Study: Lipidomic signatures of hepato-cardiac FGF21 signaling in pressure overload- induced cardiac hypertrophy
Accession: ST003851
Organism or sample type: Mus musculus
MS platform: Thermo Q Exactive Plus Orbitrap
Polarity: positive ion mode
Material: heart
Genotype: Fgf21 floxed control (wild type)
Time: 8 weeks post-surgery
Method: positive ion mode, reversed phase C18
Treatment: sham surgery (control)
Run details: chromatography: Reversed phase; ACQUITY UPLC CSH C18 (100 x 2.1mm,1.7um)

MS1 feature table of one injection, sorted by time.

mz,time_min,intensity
320.245,7.17,5.0e5
321.254,7.17,4.9e5
253.155,7.20,1.2e6
295.213,7.20,7.6e5
259.192,7.20,6.2e5
170.165,7.20,5.9e5
340.394,7.20,5.4e5
816.720,7.24,9.6e5
941.660,7.24,6.8e5
190.159,7.24,6.3e5
303.254,7.24,5.4e5
185.201,7.24,5.3e5
207.113,7.24,5.1e5
238.107,7.24,5.0e5
308.233,7.27,1.2e6
390.277,7.27,7.8e5
269.197,7.27,6.0e5
280.166,7.27,5.5e5
253.227,7.27,5.5e5
294.181,7.27,5.2e5
285.334,7.27,5.0e5
173.108,7.27,5.0e5
285.237,7.27,4.7e5
243.186,7.27,4.6e5
245.194,7.27,4.6e5
258.197,7.30,1.1e6
254.223,7.30,1.1e6
263.175,7.30,1.1e6
280.213,7.30,1.1e6
191.140,7.30,9.0e5
216.160,7.30,8.5e5
267.207,7.30,7.3e5
160.076,7.30,7.0e5
718.576,7.30,5.9e5
320.233,7.30,5.6e5
290.186,7.30,5.6e5
183.121,7.30,5.2e5
213.124,7.30,5.1e5
319.249,7.30,4.0e5
222.149,7.33,9.7e5
322.213,7.33,4.9e5
321.276,7.33,4.3e5
177.147,7.37,1.2e6
162.113,7.37,6.1e5
276.171,7.37,5.1e5
396.332,7.37,4.6e5
283.202,7.37,4.4e5
240.207,7.39,1.2e6
253.191,7.39,1.2e6
239.195,7.39,1.0e6
267.181,7.39,1.0e6
261.207,7.39,9.6e5
211.192,7.39,9.4e5
200.140,7.39,8.0e5
294.265,7.39,5.9e5
266.139,7.39,5.6e5
271.165,7.39,5.2e5
180.113,7.39,5.2e5
246.160,7.42,1.1e6
182.137,7.42,9.7e5
152.144,7.42,5.5e5
185.173,7.42,5.5e5
302.223,7.42,5.2e5
252.182,7.42,4.9e5
253.239,7.42,4.4e5
202.180,7.42,3.8e5
236.187,7.46,7.9e5
298.249,7.46,7.6e5
230.150,7.46,7.1e5
293.197,7.46,4.6e5
293.186,7.46,4.6e5
291.254,7.46,4.4e5
231.186,7.49,1.1e6
225.207,7.49,1.1e6
192.138,7.49,1.1e6
192.123,7.49,7.2e5
311.196,7.49,6.8e5
265.155,7.49,6.2e5
271.202,7.49,6.0e5
275.212,7.49,5.8e5
300.207,7.49,5.3e5
200.184,7.49,4.9e5
331.249,7.49,4.5e5
289.202,7.52,5.9e5
304.238,7.52,5.1e5
218.154,7.55,5.2e5
892.655,7.58,5.4e5
208.772,7.68,7.5e5
226.120,7.68,7.3e5
661.494,7.68,4.4e5
768.555,7.78,1.1e6
320.233,7.78,4.4e5
685.626,7.78,4.0e5
1485.109,7.82,8.0e5
261.242,7.82,4.8e5
320.244,7.82,3.7e5
309.228,7.85,4.4e5
806.607,7.88,1.1e6
171.113,7.88,4.2e5
298.249,7.92,7.2e5
